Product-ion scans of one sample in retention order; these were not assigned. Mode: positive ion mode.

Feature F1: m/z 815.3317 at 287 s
strong (>30%): 195.0630 281.0998 367.1367
medium (5-30%): 213.0736 282.1030 299.1104 385.1474 453.1737 471.1847 539.2106
weak (<5%): 368.1399 557.2208 625.2465

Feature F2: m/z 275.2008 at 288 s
strong (>30%): 79.0548 81.0705 91.0547 93.0704 95.0860 105.0703 107.0859 119.0858 121.1014 133.1013 147.1169 275.2008
medium (5-30%): 55.0550 67.0549 69.0706 83.0860 106.0737 109.1015 120.0891 131.0858 134.1046 135.1169 145.1013 148.1200 149.1326 159.1169 161.1326 173.1326

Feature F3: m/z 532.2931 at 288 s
strong (>30%): 72.0814 120.0810 159.0918 219.1493 289.1336 306.1603
medium (5-30%): 127.0867 130.0653 132.0810 170.0599 171.1495 184.1127 187.0867 213.1388 234.1277 244.1119 247.1443 258.1607 261.1387 286.1553 317.1287 334.1563
weak (<5%): 174.1282 199.1439 225.1385 232.1126 282.2790 307.1624

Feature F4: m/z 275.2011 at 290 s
strong (>30%): 81.0704 91.0547 105.0703 119.0858 133.1013 145.1013 147.1169 275.2008
medium (5-30%): 55.0550 67.0549 69.0705 79.0548 83.0861 93.0704 95.0861 107.0859 109.1016 117.0700 121.1016 131.0858 149.0965 157.1012 159.1168 161.1324 171.1174 173.1326 239.1795 257.1900

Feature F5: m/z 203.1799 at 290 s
strong (>30%): 81.0704 95.0860 105.0702 109.1015 119.0857 133.1013 147.1169 203.1796
medium (5-30%): 63.9763 67.0548 69.0705 84.9603 91.0547 93.0704 107.0859 121.1014 123.1171 135.1170 145.1013 161.1326 175.1480
weak (<5%): 55.0550 79.0548 83.0861 110.1047 134.1047 148.1201 160.1220

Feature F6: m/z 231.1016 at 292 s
strong (>30%): 171.0804 185.0961
medium (5-30%): 157.1012 170.0725 172.0847 186.0997 189.0910 213.0909 231.1016
weak (<5%): 143.0859 159.0805 167.0856

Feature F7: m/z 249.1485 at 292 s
strong (>30%): 121.1015 179.0704 231.1381
medium (5-30%): 69.0706 81.0705 85.0654 93.0704 95.0860 105.0703 107.0859 109.1016 113.0237 119.0858 133.1014 135.0806 137.0599 137.1327 149.1326 151.0757 175.0756 189.1275 189.1639 193.0861 203.1436 213.1278 217.1594 232.1415 249.1483

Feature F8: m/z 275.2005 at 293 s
strong (>30%): 69.0705 81.0704 91.0547 95.0860 105.0702 119.0858 133.1013 145.1012 147.1169 159.1169 275.2006
medium (5-30%): 55.0550 67.0549 79.0548 83.0861 93.0703 107.0858 109.1014 117.0698 121.1013 131.0856 135.0806 149.0964 161.1326 173.1325 183.1173 191.1430 257.1900

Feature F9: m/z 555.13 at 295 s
strong (>30%): 153.0181 403.1174 429.0967
medium (5-30%): 171.0286 404.1210 430.1002
weak (<5%): 271.0596

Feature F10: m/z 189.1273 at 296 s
strong (>30%): 156.0932 171.1166 189.1272
medium (5-30%): 69.0341 105.0701 119.0856 131.0855 133.1011 143.0854 145.1010 147.0803 147.1166 159.1166 161.1322 172.1199 174.1036
weak (<5%): 81.0703 95.0857 107.0857

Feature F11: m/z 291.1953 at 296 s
strong (>30%): 57.0343 67.0549 71.0863 79.0548 81.0705 93.0704 95.0861 99.0809 105.0704 107.0496 107.0860 109.0654 117.0702 119.0858 131.0858 135.0805 145.1013 147.0807 149.0965 161.0963 193.1226 291.1957
medium (5-30%): 55.0551 83.0862 91.0549 95.0498 97.1018 151.1117

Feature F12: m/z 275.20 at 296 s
strong (>30%): 81.0705 91.0548 105.0704 119.0859 133.1014 147.1171 275.2009
medium (5-30%): 55.0550 64.0353 67.0550 69.0705 79.0549 83.0862 93.0705 95.0860 107.0860 109.1016 117.0706 121.1016 131.0859 135.1169 145.1012 149.0961 157.1023 159.1170 161.1328 173.1326 257.1903

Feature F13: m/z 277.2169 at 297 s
strong (>30%): 67.0548 79.0547 81.0703 93.0702 95.0859 107.0858 121.1013 135.1168 149.1324
medium (5-30%): 55.0185 55.0550 69.0704 83.0860 91.0545 97.1015 105.0701 109.1013 111.0806 119.0857 123.1169 131.0858 133.1011 145.1009 147.1167 159.1169 161.1323 163.1478 277.2162

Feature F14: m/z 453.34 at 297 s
strong (>30%): 81.0704 95.0860 109.1015 121.1015 123.1170 137.1325 149.1326
medium (5-30%): 69.0704 93.0703 105.0702 107.0859 114.0917 119.0857 133.1013 135.1171 145.1013 147.1169 159.1168 161.1326 173.1328 175.1484 185.1327 187.1481 197.1326 199.1483 251.1800 389.3201 453.3430

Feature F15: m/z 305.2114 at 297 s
strong (>30%): 57.0343 67.0549 69.0706 79.0548 81.0705 91.0549 93.0703 95.0860 97.1017 105.0701 107.0859 109.0651 119.0859 121.1016 131.0857 135.0806 145.1012 147.0806 161.0957
medium (5-30%): 55.0550 83.0860 109.1016 117.0701 121.0650 125.0962 133.1014 149.0963 159.1167

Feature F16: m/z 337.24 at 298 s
strong (>30%): 95.0862 337.2360
medium (5-30%): 55.0549 67.0551 69.0707 81.0705 91.0548 93.0706 105.0703 107.0861 109.0657 109.1016 119.0859 121.1013 123.1174 131.0856 133.1016 135.0442 135.1171 147.1165 149.1331 159.1166 161.1322 185.0593 229.8444 289.0854 294.2435
weak (<5%): 243.1074

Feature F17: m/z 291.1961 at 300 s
strong (>30%): 57.0344 67.0551 79.0550 81.0706 91.0549 93.0706 107.0861 109.0654 119.0861 131.0860 135.0809 145.1017 147.0810
medium (5-30%): 55.0551 69.0707 83.0863 95.0863 97.1019 105.0705 117.0704 121.1016 133.1018 149.0966 157.1018 161.0966 217.1593 273.1853 291.1974

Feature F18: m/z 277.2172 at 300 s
strong (>30%): 79.0550 81.0706 93.0706 107.0862 121.1017 135.1173
medium (5-30%): 55.0552 57.0708 67.0550 69.0708 83.0863 91.0549 95.0862 97.1020 105.0706 109.1017 119.0861 131.0859 133.1017 145.1020 147.1176 149.1331 159.1173 161.1325 163.1490 277.2172
weak (<5%): 97.0656 185.1335

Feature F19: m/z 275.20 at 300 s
strong (>30%): 81.0707 91.0550 95.0862 105.0705 119.0861 133.1017 145.1016 147.1173 275.2013
medium (5-30%): 55.0551 63.9390 67.0551 69.0707 79.0550 83.0864 93.0706 107.0861 109.1018 117.0705 121.1018 131.0859 135.0810 135.1172 157.1016 159.1174 161.1331 173.1330 257.1910

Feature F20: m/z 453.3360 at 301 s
strong (>30%): 81.0705 93.0704 95.0861 107.0859 109.1016 119.0859 121.1016 123.1170 133.1015 135.1171 145.1013 147.1169 149.1327 159.1168 161.1326 173.1328 175.1485 187.1482 189.1641 199.1485 201.1641
medium (5-30%): 105.0702 157.1017 185.1319 203.1795 213.1637 215.1794 407.3312

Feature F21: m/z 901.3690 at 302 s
strong (>30%): 195.0630 281.0997 367.1367 453.1736
medium (5-30%): 213.0737 282.1031 299.1105 368.1406 385.1473 471.1842 539.2108 625.2474
weak (<5%): 454.1780 557.2222

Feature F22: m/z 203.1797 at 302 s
strong (>30%): 81.0705 95.0860 105.0702 107.0859 109.1015 119.0858 133.1013 147.1169 203.1796
medium (5-30%): 55.0549 67.0549 69.0705 83.0858 84.9602 91.0548 93.0704 121.1014 123.1170 135.1169 145.1010 148.1203 161.1327 162.9740 175.1488 180.9840
weak (<5%): 120.0890 160.1231 185.1327

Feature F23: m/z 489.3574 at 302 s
strong (>30%): 95.0860 201.1640 205.1589 443.3528 489.3601
medium (5-30%): 81.0703 107.0860 109.1016 119.0858 121.1012 123.1172 133.1012 135.1166 145.1015 147.1170 149.1328 159.1171 161.1328 163.1481 175.1483 177.1640 187.1481 189.1637 203.1800 255.2118 347.2579 373.2744 444.3563

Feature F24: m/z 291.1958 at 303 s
strong (>30%): 291.1954
medium (5-30%): 55.0550 67.0549 69.0705 79.0548 81.0704 83.0860 91.0547 93.0703 95.0860 97.1016 105.0703 107.0495 107.0858 109.0651 109.1017 117.0702 119.0857 121.1013 125.0962 131.0854 133.1014 135.0806 145.1011 147.0804 147.1169 149.0963 273.1844

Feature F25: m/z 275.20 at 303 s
strong (>30%): 81.0705 91.0548 105.0703 119.0859 133.1014 145.1014 147.1169 275.2010
medium (5-30%): 55.0550 67.0549 69.0706 79.0549 83.0863 93.0704 95.0861 107.0860 109.1018 117.0703 121.1015 131.0858 135.0808 135.1169 149.0965 159.1170 161.1327 173.1326 183.1172 257.1903

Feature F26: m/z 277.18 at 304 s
strong (>30%): 93.0704 137.0599
medium (5-30%): 55.0550 67.0549 69.0706 79.0549 81.0705 83.0861 91.0547 95.0860 105.0704 107.0860 109.0652 109.1015 111.0445 119.0859 121.1015 133.1014 135.1170 147.1171 149.1327 161.0963 161.1328
weak (<5%): 131.0861 135.0808 138.0635 145.1014 175.1121

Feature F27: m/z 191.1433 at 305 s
strong (>30%): 107.0860 109.1016 131.0858 133.1014 147.1170 173.1327 191.1433
medium (5-30%): 67.0549 69.0706 71.0498 81.0705 85.0654 91.0547 93.0704 95.0496 95.0861 97.0653 105.0703 111.0808 119.0860 121.0652 121.1015 123.0808 135.0807 135.1173 145.1014 149.1326 158.1091

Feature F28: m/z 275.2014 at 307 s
strong (>30%): 55.0551 67.0550 69.0707 79.0550 81.0706 91.0549 93.0705 95.0862 105.0705 107.0861 109.0653 109.1017 119.0860 121.1017 131.0860 133.1016 135.1172 145.1015 147.1172 159.1172 275.2013
medium (5-30%): 83.0499 83.0863 121.0653 149.1328 161.1330 173.1329 257.1906

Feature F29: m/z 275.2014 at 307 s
strong (>30%): 81.0705 93.0704 95.0861 105.0704 107.0860 119.0859 131.0858 133.1015 147.1171 275.2010
medium (5-30%): 55.0550 67.0550 69.0706 79.0548 83.0498 83.0862 91.0548 109.0652 109.1016 121.0650 121.1016 123.0808 145.1014 149.0966 159.1170 161.1327 173.1328 257.1901

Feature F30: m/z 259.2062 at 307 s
strong (>30%): 81.0705 93.0704 95.0861 105.0704 107.0860 109.1017 119.0859 121.1015 131.0859 133.1016 145.1013 147.1168 157.1014 159.1172 171.1171 173.1327 185.1331 199.1483 201.1641 215.1797 241.1954 259.2059
medium (5-30%): 69.0706 135.1171 143.0858 161.1331 213.1647 217.1947

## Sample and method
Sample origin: Euphorbiaceae
Acquired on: Q-Exactive Plus
Preparation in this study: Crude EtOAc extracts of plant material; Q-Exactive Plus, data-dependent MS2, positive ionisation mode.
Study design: A collection of crude ethyl acetate extracts from New Caledonian Euphorbiaceae plant species, profiled by untargeted LC-MS/MS for natural product discovery and molecular networking. Each run is a different plant sample, so there is no designed comparison between conditions.
Setting: New Caledonia
Extract: ethyl acetate
Material: plant crude extract
Method: Q-Exactive Plus, ddMS2, positive mode
Title: New Caledonian Euphorbiaceae part1
Tags: euphorbiaceae, new-caledonia
Accession: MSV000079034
